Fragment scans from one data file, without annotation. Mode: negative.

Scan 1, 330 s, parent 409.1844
72.0454 12
135.0326 2
150.0561 25
205.0978 4
231.0769 18
236.1402 12
247.1087 4
262.1197 100
263.1232 10
278.1511 24
279.1544 2
304.1307 7

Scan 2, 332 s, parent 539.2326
59.0139 85
71.0139 97
73.0296 26
85.0296 27
89.0243 79
101.0244 100
113.0243 68
119.0351 37
161.0459 46
179.0558 31
221.0671 39
245.1031 23
407.1556 53
493.2280 16

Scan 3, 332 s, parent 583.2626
71.0139 4
89.0244 100
101.0245 6
113.0244 3
161.0452 3
221.0671 2
407.1557 4

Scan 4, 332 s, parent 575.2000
71.0139 52
73.0296 36
83.0139 11
85.0296 21
89.0244 26
101.0244 72
113.0244 31
131.0352 11
161.0459 45
221.0671 19
263.0767 13
397.2216 35
529.2630 100
530.2684 14

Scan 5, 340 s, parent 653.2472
71.0139 44
73.0296 15
85.0296 4
89.0243 100
99.0088 28
101.0244 44
113.0243 11
125.0244 5
131.0352 21
149.0454 46
191.0561 22
341.1375 7
491.1915 3
653.2427 10

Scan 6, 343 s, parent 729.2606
85.0295 18
89.0243 100
101.0244 82
113.0243 53
119.0351 55
131.0351 32
143.0352 18
161.0458 62
179.0557 83
221.0670 92
311.0928 21
326.1167 17
341.1381 20
491.1919 18

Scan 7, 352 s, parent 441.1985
59.0138 14
71.0139 18
73.0296 9
83.0139 4
85.0296 9
89.0244 5
99.0088 3
101.0244 32
113.0244 11
159.0302 3
161.0460 16
263.1501 100
264.1539 9
395.1924 14

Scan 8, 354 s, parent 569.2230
71.0139 14
73.0296 5
85.0296 7
89.0243 10
101.0244 15
113.0244 8
116.9285 9
122.0375 9
165.0555 15
346.1424 7
361.1643 100
362.1686 14
523.2197 75
524.2225 12

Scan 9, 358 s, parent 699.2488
85.0296 26
89.0244 100
101.0244 84
113.0244 32
119.0352 12
131.0352 63
149.0454 65
191.0561 73
233.0675 29
283.0984 8
311.0930 28
326.1165 36
341.1383 30
623.2354 8

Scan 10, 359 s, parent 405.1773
59.0138 35
71.0139 16
73.0296 3
89.0244 22
101.0245 9
113.0245 5
119.0351 5
163.1127 3
181.1235 33
182.1265 3
207.1025 2
225.1139 100
226.1175 7
405.1775 7

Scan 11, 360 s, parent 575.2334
71.0139 48
73.0296 15
85.0296 8
89.0243 100
99.0088 28
101.0244 49
113.0243 14
125.0245 5
131.0352 18
149.0453 48
161.0459 12
191.0562 19
397.2220 10
529.2629 27

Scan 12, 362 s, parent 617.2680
71.0139 40
73.0295 19
85.0295 15
89.0242 21
101.0242 49
113.0246 25
125.0247 12
161.0454 22
277.1662 65
409.2082 100
410.2102 10
439.2190 37
571.2604 100
572.2669 12

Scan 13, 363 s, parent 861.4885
101.0245 32
113.0244 22
119.0351 7
161.0460 17
221.0671 4
391.2855 45
392.2881 6
553.3404 36
554.3414 7
653.4285 6
715.3920 8
815.4774 100
816.4846 28

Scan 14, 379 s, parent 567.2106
71.0139 58
85.0296 7
89.0243 75
101.0244 35
113.0243 23
119.0351 24
283.0982 22
311.0929 84
312.0965 6
326.1166 89
327.1205 10
341.1381 100
342.1435 10
491.1912 6

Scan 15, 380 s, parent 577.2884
71.0139 32
73.0295 14
83.0138 5
85.0296 14
89.0243 15
99.0087 6
101.0244 31
113.0243 16
149.0452 4
161.0458 28
399.2375 38
400.2414 5
531.2808 100
532.2866 17

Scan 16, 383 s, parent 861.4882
101.0245 27
113.0244 16
119.0351 6
161.0459 7
391.2854 41
392.2877 6
491.3742 52
492.3783 9
653.4286 40
654.4321 9
815.4769 100
816.4841 27

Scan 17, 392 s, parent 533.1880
59.0138 58
71.0139 59
89.0244 100
101.0245 16
125.0246 40
163.0403 15
178.0639 21
193.0875 15
233.0647 25
233.0661 38
233.0675 37
233.0689 23
293.0861 15
293.0881 19

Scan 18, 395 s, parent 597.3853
81.0344 5
83.0502 20
100.0767 3
199.1816 5
225.1612 4
243.1721 11
353.2091 8
451.3281 2
469.3393 14
470.3419 2
579.3777 8
580.3785 2
597.3887 100

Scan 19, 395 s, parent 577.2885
71.0139 35
73.0296 13
83.0139 6
85.0296 12
89.0244 32
99.0088 5
101.0244 36
113.0244 16
131.0352 11
149.0453 7
161.0459 23
399.2378 36
531.2811 100
532.2824 16

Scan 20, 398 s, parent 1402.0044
225.1612 4
451.3285 7
593.4409 2
659.4869 3
677.4949 100
678.4982 19

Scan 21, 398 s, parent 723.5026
83.0501 3
225.1611 6
367.2722 2
451.3286 10
593.4410 3
659.4866 5
677.4949 100
678.4982 19

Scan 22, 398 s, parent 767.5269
87.0089 2
89.0244 100
677.4958 6

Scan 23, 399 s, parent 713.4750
83.0502 1
225.1613 1
246.0117 1
288.3395 1
370.0540 1
398.8519 1
451.3287 1
463.0157 1
579.3947 1
612.5656 1
659.1678 1
677.4951 33
678.4976 5
713.4738 100

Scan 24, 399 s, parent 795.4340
99.9258 6
116.9271 14
116.9286 100
116.9301 16
117.9287 6

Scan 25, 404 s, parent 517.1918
59.0138 20
71.0140 23
73.0294 11
101.0245 21
113.0244 16
148.0514 23
148.0529 61
148.0543 33
161.0452 22
161.0468 14
163.0745 33
163.0761 100
163.0778 61
471.1877 12

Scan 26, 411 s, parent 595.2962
71.0139 41
73.0296 17
85.0293 14
89.0244 30
99.0088 9
101.0244 36
113.0244 19
119.0351 8
131.0352 6
149.0455 7
161.0459 23
417.2484 35
549.2896 100
550.2953 16

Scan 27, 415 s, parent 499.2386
89.0244 100

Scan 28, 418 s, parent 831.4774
89.0244 9
101.0245 25
113.0244 14
161.0460 9
391.2854 75
392.2879 12
491.3744 100
492.3784 20
653.4286 87
654.4323 21
785.4673 87
786.4725 25

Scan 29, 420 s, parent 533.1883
59.0138 59
71.0139 66
89.0244 100
125.0246 48
163.0403 21
178.0619 18
178.0638 32
193.0854 19
193.0875 30
233.0647 29
233.0661 44
233.0676 42
233.0690 27
293.0883 21

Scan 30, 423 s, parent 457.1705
59.0138 95
71.0139 74
89.0244 100
97.0295 17
101.0245 19
125.0245 38
148.0514 27
148.0528 73
148.0543 40
163.0761 51
163.0778 32
233.0647 17
233.0661 25
233.0676 24
